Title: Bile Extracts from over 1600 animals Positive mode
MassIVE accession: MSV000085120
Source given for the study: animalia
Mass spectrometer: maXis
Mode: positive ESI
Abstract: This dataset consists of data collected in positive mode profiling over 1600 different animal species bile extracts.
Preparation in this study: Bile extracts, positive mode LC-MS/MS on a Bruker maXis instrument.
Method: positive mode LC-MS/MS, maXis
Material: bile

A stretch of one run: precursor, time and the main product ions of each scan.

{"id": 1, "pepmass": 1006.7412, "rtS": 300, "mass": [818.5944, 817.5790, 800.5793, 799.5587, 786.6048, 534.4441, 391.2798, 380.3114, 379.3123, 378.3089, 375.2818, 374.2794, 373.2725, 356.2668, 355.2644], "int": [53, 105, 28, 24, 26, 20, 33, 23, 252, 999, 33, 150, 467, 60, 245]}

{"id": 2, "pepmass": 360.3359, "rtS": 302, "mass": [360.3354, 358.2820, 357.2684, 344.3163, 343.3100, 333.3189, 332.3124, 331.3090, 316.3035, 278.2838, 267.2910, 266.2823, 216.1876, 202.1697, 201.1663, 176.1509, 175.1506, 173.1320, 163.1508, 161.1392, 150.1392, 149.1342, 149.1119, 147.1228, 135.0972, 133.1078, 131.0908, 124.0883, 121.0820, 109.0830, 107.0926, 107.0645, 105.0742, 96.0715, 95.0899, 95.0675], "int": [999, 29, 10, 59, 264, 19, 74, 371, 15, 9, 11, 35, 14, 13, 11, 9, 15, 9, 9, 16, 12, 14, 9, 19, 25, 13, 17, 9, 41, 25, 12, 21, 10, 13, 12, 104]}

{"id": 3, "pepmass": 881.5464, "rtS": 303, "mass": [476.2757, 410.4112, 391.2812, 375.2789, 374.2776, 373.2722, 358.2807, 357.2756, 356.2654, 355.2613, 337.2531, 245.1537], "int": [51, 30, 27, 30, 165, 666, 29, 138, 255, 999, 42, 31]}

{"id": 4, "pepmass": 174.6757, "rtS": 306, "mass": [164.1288, 163.1307, 152.1219, 150.1100, 149.1114, 139.1078, 139.0845, 138.1106, 138.0920, 136.0987, 135.0945, 123.0906, 122.0860, 122.0578, 121.0807, 118.0691, 110.0843, 109.0826, 108.0831, 107.0667, 107.0296, 105.0723, 104.0530, 96.0768, 95.0655, 95.0398], "int": [103, 273, 62, 70, 377, 56, 97, 204, 204, 86, 581, 182, 460, 72, 833, 110, 117, 683, 134, 999, 54, 113, 103, 59, 523, 68]}

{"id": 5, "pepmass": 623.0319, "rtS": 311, "mass": [623.0349, 559.0219, 558.0155, 541.0142, 540.0062, 478.9918, 477.9888, 475.9913, 457.9829, 456.9893, 455.9894, 416.9512, 415.9682, 414.9662, 413.9800, 411.9795, 395.9585, 393.9722, 391.9729, 373.9517, 353.9604, 351.9597, 331.9537, 314.3261, 313.3204, 311.9521, 292.2668, 291.9389, 290.9289, 289.9436, 287.9502, 285.9466, 269.9345, 125.9996], "int": [999, 39, 410, 116, 955, 34, 422, 245, 68, 44, 198, 35, 153, 38, 197, 36, 55, 260, 37, 35, 36, 62, 116, 51, 170, 43, 37, 46, 42, 51, 60, 38, 56, 35]}

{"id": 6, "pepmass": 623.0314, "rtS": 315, "mass": [623.0328, 559.0244, 558.0171, 541.0056, 540.0062, 478.9850, 477.9921, 475.9921, 457.9908, 455.9879, 415.9663, 414.9722, 413.9792, 395.9561, 393.9659, 373.9703, 371.9698, 353.9517, 351.9594, 333.9535, 331.9517, 329.9546, 290.9282, 289.9439, 287.9545, 269.9364, 204.9761, 125.9957], "int": [999, 36, 340, 115, 961, 41, 386, 234, 86, 209, 162, 42, 166, 48, 172, 40, 40, 40, 106, 48, 137, 44, 70, 60, 47, 63, 34, 45]}

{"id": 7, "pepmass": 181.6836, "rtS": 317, "mass": [180.1523, 179.1561, 177.1409, 166.1391, 165.1421, 163.1278, 152.1230, 151.1299, 150.1111, 149.1128, 148.1035, 138.1072, 137.1107, 136.1018, 135.0964, 134.0875, 123.0981, 122.0886, 121.0801, 110.0875, 109.0817, 108.0758, 107.0656, 104.0573, 96.0760, 95.0661], "int": [119, 98, 392, 156, 84, 260, 183, 91, 66, 274, 73, 356, 92, 77, 532, 55, 110, 643, 883, 193, 999, 193, 526, 83, 132, 452]}

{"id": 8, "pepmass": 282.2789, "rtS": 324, "mass": [282.2763, 267.2869, 267.2523, 266.2823, 266.1973, 265.2671, 264.3065, 264.2672, 255.2866, 253.2714, 252.2690, 250.2563, 234.2012, 224.2355, 217.1874, 210.2058, 200.1437, 185.1980, 184.0764, 182.1869, 175.1210, 163.1605, 156.0869, 131.0622, 127.0864, 121.1053, 110.1127, 109.0962, 107.0841, 105.0807, 100.0802, 99.0365, 97.1031, 96.0950, 95.0932, 95.0810], "int": [999, 105, 52, 953, 57, 150, 40, 592, 41, 82, 468, 35, 106, 34, 36, 38, 34, 33, 86, 32, 42, 35, 39, 32, 37, 69, 46, 59, 37, 35, 40, 41, 80, 47, 55, 41]}

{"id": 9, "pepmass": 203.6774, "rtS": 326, "mass": [196.1062, 194.1648, 193.1657, 192.1572, 191.1563, 182.0934, 178.1336, 177.1371, 163.1304, 150.1025, 149.1136, 138.1084, 136.0923, 123.0858, 122.0782, 121.0837, 121.0626, 119.0611, 109.0806, 107.0651, 96.0729, 95.0680], "int": [107, 118, 160, 375, 132, 150, 174, 140, 105, 263, 119, 187, 999, 186, 347, 277, 117, 168, 360, 159, 139, 649]}

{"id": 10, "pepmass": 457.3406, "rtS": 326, "mass": [457.3358, 455.3360, 454.3018, 454.2607, 403.3196, 332.2902, 310.2879, 294.2827, 201.1612, 187.1171, 186.0847, 185.1398, 185.0771, 184.0776, 184.0327, 173.1367, 171.1193, 169.1102, 159.1243, 157.1038, 147.1182, 146.0379, 145.1048, 133.1038, 131.0919, 130.1143, 130.0919, 129.1070, 129.0756, 125.0085, 119.0912, 117.0763, 107.0937, 104.1113, 103.0594, 95.0903], "int": [300, 111, 73, 67, 70, 72, 91, 197, 70, 69, 72, 110, 86, 999, 110, 120, 96, 111, 128, 104, 530, 75, 97, 136, 385, 108, 962, 389, 69, 120, 149, 152, 186, 144, 80, 90]}

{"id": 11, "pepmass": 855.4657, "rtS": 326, "mass": [633.3186, 534.2563, 516.2473, 506.2603, 502.2290, 500.3155, 490.2887, 490.2602, 470.2603, 468.3098, 452.3147, 450.3021, 445.1774, 407.3437, 406.3437, 405.2082, 387.2040, 369.1720, 364.1508, 362.3481, 342.2016, 342.1662, 341.2168, 318.1828, 316.1517, 260.1078, 243.1354, 229.1210, 228.1387, 217.0852, 205.1022, 201.1262, 185.1406, 184.0768, 171.1165, 120.0868], "int": [187, 149, 85, 108, 83, 88, 91, 90, 110, 188, 117, 494, 86, 395, 999, 143, 89, 79, 86, 80, 252, 115, 82, 242, 86, 88, 127, 285, 94, 102, 118, 79, 93, 159, 206, 568]}

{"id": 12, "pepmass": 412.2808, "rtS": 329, "mass": [410.2764, 409.3566, 396.3172, 395.3967, 395.3781, 375.1530, 364.2939, 362.3474, 358.3204, 356.2964, 336.3426, 336.2258, 325.3276, 324.3240, 294.2807, 266.2822, 257.2720, 256.2594, 254.2904, 252.2712, 241.2796, 240.2708, 239.2566, 239.2136, 238.2504, 216.9891, 183.1180, 175.1145, 171.1219, 158.0898, 155.1263, 155.0186, 154.0659, 120.0950, 112.0913, 98.9913], "int": [103, 56, 113, 79, 66, 54, 108, 54, 122, 54, 47, 79, 66, 65, 59, 54, 59, 173, 51, 60, 54, 82, 217, 66, 999, 51, 68, 57, 57, 51, 83, 59, 54, 70, 129, 129]}

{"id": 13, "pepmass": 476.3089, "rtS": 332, "mass": [476.3084, 449.2576, 431.2382, 425.3558, 418.2398, 417.2352, 415.2177, 373.2023, 332.2952, 315.2753, 305.2904, 291.2830, 195.0051, 184.0750, 146.9858, 125.0041, 105.1182, 104.1117], "int": [54, 65, 24, 25, 206, 999, 52, 34, 29, 25, 44, 20, 24, 623, 102, 134, 28, 428]}

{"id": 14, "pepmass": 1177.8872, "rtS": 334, "mass": [785.5915, 376.2918, 375.2874, 359.2830, 358.2803, 357.2768, 339.2681], "int": [25, 35, 138, 37, 265, 999, 33]}

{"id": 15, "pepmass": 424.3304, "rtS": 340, "mass": [424.3297, 422.3174, 406.3253, 356.2666, 355.2609, 348.3421, 213.1628, 199.1525, 160.1464, 145.1060, 113.0935, 112.0930, 96.0693, 95.0672], "int": [375, 21, 45, 53, 242, 25, 30, 22, 22, 28, 69, 999, 70, 720]}

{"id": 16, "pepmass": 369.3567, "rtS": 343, "mass": [369.3567, 353.3332, 352.3305, 327.3365, 312.3151, 311.3122, 310.3097, 309.3229, 256.2646, 240.2416, 239.2391, 114.1079, 95.0921], "int": [813, 62, 333, 37, 25, 200, 999, 188, 39, 21, 60, 225, 23]}

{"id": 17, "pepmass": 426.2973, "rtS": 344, "mass": [424.3276, 424.2905, 373.2732, 356.2645, 355.2637, 355.1924, 337.2529, 308.3318, 295.2677, 271.2824, 270.2787, 261.1881, 259.1770, 255.2125, 253.2699, 252.2680, 245.1550, 227.1450, 215.1737, 214.1739, 213.1678, 199.1491, 175.1533, 175.1208, 159.1173, 145.1089, 119.0913, 116.0764, 112.0922, 112.0653, 109.0672, 105.0778, 101.0652, 98.9930, 97.1090, 95.0675], "int": [214, 61, 79, 204, 999, 46, 63, 46, 37, 60, 187, 38, 51, 48, 108, 899, 78, 75, 42, 44, 137, 61, 43, 61, 48, 49, 38, 38, 283, 44, 40, 66, 44, 86, 42, 492]}

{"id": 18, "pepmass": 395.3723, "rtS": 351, "mass": [395.3719, 393.3463, 379.3487, 378.3447, 378.2722, 353.3540, 338.3264, 337.3280, 336.3242, 335.3413, 298.2757, 265.2506, 247.2436, 135.1186, 121.1052, 114.1078, 97.0828, 95.0914], "int": [920, 22, 96, 332, 22, 51, 41, 212, 999, 178, 52, 43, 32, 39, 23, 314, 49, 29]}

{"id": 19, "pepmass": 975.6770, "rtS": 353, "mass": [975.6823, 519.3182, 518.3189, 498.3372, 497.3412, 496.3376, 496.2182, 494.3591, 483.3507, 482.3600, 481.3446, 480.3425, 479.3372, 478.3273, 459.2490, 184.0763, 104.1125], "int": [66, 46, 154, 38, 232, 781, 43, 41, 27, 83, 257, 999, 23, 85, 59, 261, 300]}

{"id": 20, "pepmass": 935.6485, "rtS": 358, "mass": [528.3051, 518.3196, 504.3265, 498.3423, 497.3404, 496.3362, 495.3598, 494.3582, 483.3610, 482.3588, 480.3112, 479.3328, 478.3257, 459.2506, 440.3100, 185.0838, 184.0757, 104.1127], "int": [26, 53, 33, 48, 236, 999, 51, 120, 33, 110, 22, 23, 60, 46, 30, 32, 405, 208]}

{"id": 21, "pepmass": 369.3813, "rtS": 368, "mass": [369.3799, 367.2983, 353.3564, 352.4050, 352.3545, 351.3468, 350.3236, 349.2753, 337.3632, 324.3400, 324.3016, 310.3141, 284.2975, 284.2286, 277.1705, 266.2336, 250.2543, 235.1635, 231.1815, 221.1865, 161.1321, 149.1020, 147.0850, 137.0654, 135.1164, 123.0814, 121.1079, 116.0720, 115.0953, 114.0673, 112.1155, 110.1144, 107.0952, 103.1292, 97.1104, 95.0920], "int": [999, 107, 174, 40, 833, 39, 49, 62, 40, 36, 41, 40, 193, 38, 57, 41, 45, 42, 98, 40, 50, 50, 36, 294, 36, 65, 59, 36, 37, 36, 35, 36, 44, 47, 44, 52]}

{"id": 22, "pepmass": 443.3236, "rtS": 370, "mass": [443.3236, 399.3296, 398.3203, 397.3183, 380.2921, 354.2769, 311.2766, 310.2726, 299.2739, 298.2720, 280.2622, 266.2854, 265.2739, 264.2697, 252.2682, 240.2687, 204.0669, 187.0869, 186.0571, 176.0760, 175.0894, 172.0787, 160.0784, 159.0668, 158.0634, 157.0801, 146.0642, 132.0835, 132.0481, 131.0717, 130.0692], "int": [814, 87, 252, 912, 32, 38, 28, 113, 52, 298, 24, 114, 25, 68, 72, 96, 83, 23, 62, 29, 153, 23, 156, 112, 999, 28, 46, 25, 83, 24, 185]}

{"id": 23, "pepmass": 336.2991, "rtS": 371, "mass": [336.2983, 334.3216, 334.2713, 319.2842, 318.2766, 309.3035, 308.3071, 268.2982, 267.2900, 266.2816, 153.0943, 140.0842, 139.0784, 138.0673, 126.0700, 124.0547, 112.0929], "int": [999, 11, 7, 6, 6, 6, 43, 8, 17, 62, 7, 24, 112, 5, 90, 23, 6]}

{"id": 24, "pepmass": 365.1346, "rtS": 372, "mass": [365.1336, 363.3562, 363.2913, 362.2851, 347.2513, 345.3097, 331.2735, 319.3243, 316.2168, 309.2756, 295.3165, 294.3132, 294.2585, 290.2832, 268.3050, 259.9612, 243.1035, 240.2729, 203.1671, 185.1019, 179.1401, 175.1220, 170.1107, 160.1291, 158.1047, 154.0728, 145.1042, 143.0955, 136.1190, 135.1229, 131.0908, 122.0695, 117.0715, 116.0753, 109.0743, 105.0776], "int": [999, 143, 251, 211, 96, 93, 89, 73, 60, 450, 56, 158, 63, 61, 57, 54, 127, 65, 74, 84, 85, 69, 81, 63, 86, 61, 98, 69, 75, 67, 190, 56, 74, 69, 79, 128]}

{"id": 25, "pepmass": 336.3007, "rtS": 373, "mass": [336.2991, 334.3327, 334.2982, 334.2487, 318.2839, 309.3015, 308.3056, 294.2768, 268.2874, 267.2808, 266.2867, 266.2558, 256.0354, 252.2690, 183.0919, 177.1646, 155.0829, 152.0747, 145.1067, 141.0592, 140.0837, 139.0792, 138.0650, 131.0899, 130.0696, 127.0724, 127.0500, 126.0716, 124.0832, 124.0552, 113.0998, 112.0945, 105.0779, 98.0704, 96.0885], "int": [999, 18, 19, 7, 5, 7, 39, 14, 8, 10, 96, 19, 6, 8, 5, 5, 5, 7, 10, 6, 38, 194, 15, 14, 10, 12, 7, 104, 5, 37, 5, 6, 8, 6, 6]}

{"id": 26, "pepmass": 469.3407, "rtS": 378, "mass": [469.3402, 425.3462, 424.3374, 423.3352, 337.2853, 336.2881, 325.2907, 324.2888, 296.2949, 292.2993, 290.2823, 278.2851, 266.2835, 204.0687, 187.0897, 186.0566, 184.0787, 176.0747, 175.0897, 160.0789, 159.0671, 158.0637, 157.0803, 146.0644, 132.0859, 132.0486, 131.0744, 130.0696], "int": [833, 103, 261, 850, 22, 89, 51, 270, 44, 101, 54, 71, 93, 82, 21, 76, 39, 49, 181, 136, 114, 999, 21, 58, 24, 66, 26, 234]}

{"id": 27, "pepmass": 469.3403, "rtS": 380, "mass": [469.3382, 425.3455, 424.3393, 423.3341, 406.3253, 378.3109, 336.2909, 325.2894, 324.2910, 296.2956, 292.2981, 290.2865, 278.2838, 266.2871, 204.0684, 187.0916, 186.0552, 184.0765, 176.0792, 175.0899, 173.0263, 160.0788, 159.0677, 158.0642, 157.0827, 146.0672, 132.0827, 132.0480, 131.0737, 130.0690, 98.9896], "int": [692, 89, 276, 806, 24, 22, 79, 43, 306, 66, 90, 55, 69, 81, 62, 39, 71, 42, 25, 170, 21, 173, 106, 999, 23, 51, 21, 47, 21, 179, 46]}

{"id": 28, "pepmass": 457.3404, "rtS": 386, "mass": [457.3407, 455.3948, 455.3584, 454.3779, 437.3192, 414.3550, 413.3410, 412.3377, 411.3337, 394.3110, 381.3334, 325.2855, 324.2911, 313.2931, 312.2906, 292.2950, 281.2947, 280.3016, 278.2920, 267.2838, 266.2831, 266.2478, 254.2804, 204.0689, 187.0881, 186.0588, 184.0781, 175.0899, 172.0770, 160.0809, 159.0672, 158.0633, 157.0800, 146.0607, 132.0459, 130.0692], "int": [859, 57, 50, 59, 61, 45, 77, 321, 976, 50, 33, 36, 106, 55, 309, 46, 38, 133, 57, 41, 66, 37, 128, 60, 49, 61, 45, 176, 49, 229, 132, 999, 33, 73, 55, 274]}

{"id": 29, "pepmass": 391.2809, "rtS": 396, "mass": [391.2751, 389.3995, 389.3458, 388.3281, 375.3076, 375.2649, 348.3189, 345.2973, 334.2968, 333.2568, 333.1968, 320.2923, 306.2426, 258.0487, 235.1216, 228.9798, 217.9881, 216.9778, 209.1230, 190.9728, 184.0786, 183.0998, 167.0959, 156.0812, 152.0708, 149.0241, 141.0554, 139.0795, 136.9355, 133.0908, 133.0723, 121.1088, 119.0930, 117.0519, 109.1059, 97.1072], "int": [999, 111, 104, 80, 80, 64, 84, 115, 118, 73, 75, 73, 70, 87, 67, 105, 114, 120, 71, 75, 75, 87, 69, 78, 62, 189, 61, 67, 65, 68, 78, 62, 92, 83, 81, 109]}

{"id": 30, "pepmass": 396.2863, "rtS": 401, "mass": [396.2862, 394.3745, 394.3393, 394.3035, 394.2574, 393.3115, 377.2800, 376.3116, 357.2695, 352.3285, 347.2837, 346.2770, 345.2888, 339.3134, 338.3418, 337.3156, 334.3245, 334.2400, 333.2810, 326.3170, 306.2863, 305.2676, 298.2776, 293.3109, 292.2988, 284.2960, 197.0990, 190.9634, 186.0948, 175.1218, 159.1230, 157.1046, 147.1062, 121.1036, 107.0916, 97.0201], "int": [999, 139, 91, 135, 50, 54, 50, 105, 47, 55, 47, 83, 80, 115, 57, 61, 130, 82, 73, 48, 74, 51, 149, 50, 51, 56, 62, 51, 54, 48, 51, 73, 68, 80, 57, 56]}

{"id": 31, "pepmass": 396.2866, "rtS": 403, "mass": [396.2895, 394.3733, 394.2708, 377.3197, 376.3199, 362.3516, 359.3149, 354.2040, 346.2662, 344.2244, 336.3252, 335.3107, 334.3240, 334.3032, 324.2895, 298.2794, 294.3157, 285.2928, 284.3043, 252.2581, 246.1828, 195.1262, 184.0794, 171.1168, 163.0761, 161.1032, 135.0827, 133.0760, 129.0770, 128.0702, 123.1195, 119.0931, 112.1216, 109.0952, 105.0796, 95.0928], "int": [774, 999, 322, 232, 185, 391, 193, 130, 142, 122, 157, 140, 169, 171, 166, 174, 164, 137, 203, 135, 130, 183, 178, 125, 142, 127, 173, 134, 161, 122, 122, 190, 122, 173, 129, 122]}

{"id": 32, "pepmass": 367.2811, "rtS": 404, "mass": [367.2816, 365.3340, 365.2744, 365.2382, 364.3241, 322.2692, 311.2769, 294.2653, 282.3150, 281.2976, 266.2909, 266.2628, 263.2216, 207.1670, 187.1396, 184.0831, 172.1264, 159.1129, 146.0794, 145.1049, 140.0781, 139.1151, 138.0590, 135.1262, 133.1004, 126.0649, 119.0812, 117.0727, 107.0930, 105.0590], "int": [999, 334, 38, 22, 71, 21, 26, 23, 31, 19, 29, 18, 34, 18, 27, 42, 19, 24, 21, 21, 33, 24, 30, 19, 22, 24, 23, 29, 31, 19]}

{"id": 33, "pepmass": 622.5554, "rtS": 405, "mass": [558.0111, 541.0081, 540.0054, 477.9879, 475.9927, 455.9810, 393.9706, 331.9535, 324.2721, 323.2698, 322.2720, 321.2424, 283.0215], "int": [42, 24, 142, 83, 45, 22, 45, 21, 36, 221, 999, 37, 26]}

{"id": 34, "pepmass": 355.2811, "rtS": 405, "mass": [355.2794, 353.3155, 301.2030, 265.2675, 264.2745, 256.2575, 239.1818, 200.1347, 191.1654, 189.1649, 185.0556, 184.0775, 169.1005, 161.1381, 160.1027, 136.1104, 135.1205, 135.0447, 133.1049, 131.0918, 130.0688, 124.9981, 121.1107, 117.0799, 111.1183, 107.0896, 106.0790, 103.8967], "int": [999, 19, 18, 52, 62, 21, 17, 32, 18, 26, 20, 255, 18, 33, 16, 20, 25, 16, 26, 20, 32, 25, 18, 28, 19, 20, 23, 18]}

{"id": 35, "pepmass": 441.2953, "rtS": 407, "mass": [441.2939, 282.2685, 267.2899, 266.2883, 204.0601, 158.0654], "int": [999, 6, 6, 5, 7, 6]}

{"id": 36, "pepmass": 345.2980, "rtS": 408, "mass": [343.2873, 330.3173, 327.0865, 265.2719, 264.2685, 264.2376, 239.2419, 233.1945, 223.1281, 222.2257, 187.1439, 184.0795, 184.0485, 171.1209, 165.1684, 161.1393, 160.0861, 149.1206, 145.1066, 139.0461, 138.1435, 137.1365, 137.0729, 136.0534, 132.9611, 131.0879, 123.1212, 121.1070, 112.1334, 110.1074, 109.1063, 109.0818, 103.0450, 96.0957, 95.0911, 95.0642], "int": [51, 51, 51, 36, 95, 60, 109, 51, 40, 67, 45, 269, 96, 76, 87, 37, 49, 41, 77, 39, 40, 150, 40, 42, 36, 49, 179, 38, 47, 41, 831, 66, 57, 113, 999, 94]}

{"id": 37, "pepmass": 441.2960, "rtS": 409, "mass": [441.2972, 439.3578, 438.2961, 397.2823, 395.2207, 394.3077, 385.3182, 376.3135, 371.3062, 354.3329, 352.3314, 342.3323, 341.3295, 341.3098, 340.3168, 333.2671, 294.3048, 293.3118, 282.2842, 267.2787, 266.2831, 211.1534, 192.0581, 184.0687, 175.0826, 158.0598, 155.0158, 141.0226, 140.0697, 133.1014, 129.1445, 123.1230, 121.1114, 116.0571, 105.0809, 99.0873], "int": [999, 10, 10, 8, 11, 8, 10, 8, 10, 10, 10, 9, 15, 16, 9, 7, 8, 8, 13, 8, 36, 7, 8, 14, 11, 21, 10, 8, 17, 8, 8, 8, 16, 9, 8, 8]}

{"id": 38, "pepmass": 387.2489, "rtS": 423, "mass": [387.2481, 385.3092, 362.3611, 334.2202, 325.2068, 259.1649, 216.1189, 215.1516, 213.1702, 213.1048, 210.0602, 209.0948, 193.1032, 177.1065, 175.1618, 172.0904, 171.1224, 169.1050, 169.0685, 167.0670, 163.1081, 149.1214, 147.1199, 143.0909, 137.0645, 135.1204, 131.0789, 117.0763, 107.0909, 102.0599], "int": [999, 49, 41, 36, 36, 66, 41, 37, 50, 46, 36, 43, 51, 37, 45, 47, 73, 51, 45, 76, 36, 64, 71, 53, 62, 101, 37, 91, 60, 48]}

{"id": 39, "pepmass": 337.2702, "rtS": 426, "mass": [337.2701, 331.2174, 314.2371, 225.1364, 225.0880, 224.1295, 195.0946, 152.1123, 147.0010, 145.1090, 136.1139, 136.0880, 121.1066, 109.1069, 105.0721], "int": [999, 14, 13, 53, 12, 599, 43, 20, 14, 16, 12, 13, 15, 18, 15]}

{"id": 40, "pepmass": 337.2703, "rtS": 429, "mass": [337.2701, 335.3073, 266.2918, 252.2363, 237.1452, 225.1339, 224.1295, 224.0791, 224.0496, 223.1491, 195.0864, 152.1116, 117.0658, 109.1062, 95.0908, 95.0523], "int": [999, 29, 28, 30, 26, 152, 778, 29, 31, 37, 48, 30, 27, 60, 26, 30]}
